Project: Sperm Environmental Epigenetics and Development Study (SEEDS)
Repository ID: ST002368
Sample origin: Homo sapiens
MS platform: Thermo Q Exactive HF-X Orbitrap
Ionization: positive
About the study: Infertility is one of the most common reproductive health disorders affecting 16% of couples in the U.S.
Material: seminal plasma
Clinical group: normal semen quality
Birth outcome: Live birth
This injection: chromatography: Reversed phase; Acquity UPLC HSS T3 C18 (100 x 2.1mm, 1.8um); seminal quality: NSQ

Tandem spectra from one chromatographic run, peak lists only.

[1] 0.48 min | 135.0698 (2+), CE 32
x = [70.065, 70.980, 72.081, 84.081, 84.960, 88.952, 88.990, 98.096, 116.986, 226.090];
rel = [8, 36, 7, 22, 100, 18, 28, 15, 15, 8];

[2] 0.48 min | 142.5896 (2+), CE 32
x = [66.934, 83.042, 84.081, 84.944, 84.960, 98.960, 100.939, 110.071, 110.923, 128.934];
rel = [16, 7, 18, 43, 6, 100, 26, 50, 17, 25];

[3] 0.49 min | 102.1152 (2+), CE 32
x = [57.058, 58.065, 70.066, 71.073, 71.575, 72.081, 84.081, 84.960, 85.089, 112.112];
rel = [30, 38, 5, 100, 8, 51, 21, 22, 38, 41];

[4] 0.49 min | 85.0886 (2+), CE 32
x = [55.055, 56.050, 56.965, 57.058, 58.066, 70.065, 71.073, 71.952, 72.081, 112.112];
rel = [12, 12, 27, 49, 6, 37, 73, 100, 7, 33];

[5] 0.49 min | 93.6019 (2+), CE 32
x = [57.058, 58.066, 70.065, 71.073, 71.575, 72.081, 84.081, 85.089, 112.112];
rel = [55, 19, 11, 100, 10, 33, 18, 14, 50];

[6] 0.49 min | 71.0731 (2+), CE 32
x = [55.055, 56.050, 57.058, 58.066, 67.054, 68.050, 71.073, 82.065, 84.081, 112.112];
rel = [100, 64, 70, 27, 14, 12, 12, 16, 80, 31];

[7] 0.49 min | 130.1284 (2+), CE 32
x = [58.065, 72.081, 84.081, 84.928, 84.960, 85.086, 86.943, 102.938, 112.112, 113.116];
rel = [4, 5, 6, 8, 100, 4, 12, 12, 7, 35];

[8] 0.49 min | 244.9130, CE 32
x = [68.982, 86.993, 114.988, 132.999, 182.913, 200.923, 216.915, 218.934, 226.902, 244.913];
rel = [16, 22, 23, 13, 44, 100, 9, 28, 8, 92];

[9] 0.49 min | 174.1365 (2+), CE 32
x = [84.081, 84.944, 84.960, 98.097, 98.960, 100.939, 112.112, 128.934, 142.949, 146.944];
rel = [18, 50, 31, 29, 100, 33, 30, 75, 36, 18];

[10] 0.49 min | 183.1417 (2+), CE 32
x = [58.065, 84.081, 84.960, 98.097, 112.112, 126.607, 129.139, 176.092, 190.989, 218.982];
rel = [47, 60, 40, 80, 100, 38, 60, 37, 58, 38];

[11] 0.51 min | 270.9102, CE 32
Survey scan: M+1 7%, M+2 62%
x = [84.081, 84.960, 194.894, 212.905, 230.916, 238.884, 242.955, 243.203, 256.894];
rel = [5, 100, 39, 45, 7, 21, 11, 5, 30];

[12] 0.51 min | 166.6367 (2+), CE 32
x = [84.960, 102.970, 130.965, 148.976];
rel = [100, 5, 13, 5];

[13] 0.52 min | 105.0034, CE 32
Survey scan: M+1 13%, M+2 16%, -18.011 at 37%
x = [68.982, 86.993, 105.003];
rel = [100, 48, 10];

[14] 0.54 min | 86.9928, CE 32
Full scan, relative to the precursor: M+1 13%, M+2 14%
x = [68.982, 86.993];
rel = [100, 33];

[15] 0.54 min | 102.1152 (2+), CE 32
x = [71.073, 71.952, 84.960];
rel = [5, 11, 100];

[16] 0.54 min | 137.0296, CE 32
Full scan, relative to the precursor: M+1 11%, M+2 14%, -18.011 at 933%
x = [52.905, 58.922, 62.653, 134.072];
rel = [100, 95, 88, 96];

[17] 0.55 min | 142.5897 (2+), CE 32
x = [66.934, 83.042, 84.081, 84.944, 98.960, 100.939, 110.071, 110.923, 128.934, 138.930];
rel = [18, 7, 10, 46, 100, 25, 35, 20, 23, 4];

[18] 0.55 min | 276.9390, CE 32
x = [84.960, 200.923, 214.902, 231.010, 233.024, 244.913, 249.019, 258.891, 262.924];
rel = [18, 5, 11, 4, 100, 10, 65, 12, 9];

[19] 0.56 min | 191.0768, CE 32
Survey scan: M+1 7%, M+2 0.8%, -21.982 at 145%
x = [122.925, 191.077];
rel = [2, 100];

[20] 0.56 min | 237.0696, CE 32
x = [84.960, 122.924, 162.920, 172.944, 190.917, 190.954, 200.937, 216.952, 218.949, 237.070];
rel = [7, 1, 1, 1, 1, 1, 4, 1, 17, 100];

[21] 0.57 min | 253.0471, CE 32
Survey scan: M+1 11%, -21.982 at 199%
x = [55.896, 122.924, 234.923, 253.049];
rel = [1, 1, 1, 100];

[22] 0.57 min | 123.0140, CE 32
x = [58.504, 69.960];
rel = [99, 100];

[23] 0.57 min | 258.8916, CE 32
x = [122.925, 191.077];
rel = [59, 100];

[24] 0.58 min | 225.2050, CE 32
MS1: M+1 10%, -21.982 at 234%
x = [162.914, 225.205];
rel = [1, 100];

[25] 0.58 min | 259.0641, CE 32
x = [122.925, 191.077];
rel = [55, 100];

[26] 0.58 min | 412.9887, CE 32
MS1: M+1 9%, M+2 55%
x = [124.922, 186.912, 191.077, 209.050, 232.856, 233.024, 249.018, 277.014, 304.834, 344.828];
rel = [11, 20, 43, 19, 10, 24, 14, 100, 17, 31];

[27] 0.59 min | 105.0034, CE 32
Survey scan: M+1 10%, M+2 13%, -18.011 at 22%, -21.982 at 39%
x = [60.045, 68.982, 86.993];
rel = [61, 100, 50];

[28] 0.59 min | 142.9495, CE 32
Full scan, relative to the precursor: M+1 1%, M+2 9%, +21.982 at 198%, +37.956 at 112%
x = [98.960, 124.938, 142.948];
rel = [11, 100, 67];

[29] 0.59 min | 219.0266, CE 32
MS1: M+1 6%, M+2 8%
x = [82.945, 90.977, 159.051, 177.061];
rel = [100, 31, 11, 6];

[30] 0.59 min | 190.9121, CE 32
x = [122.925];
rel = [100];
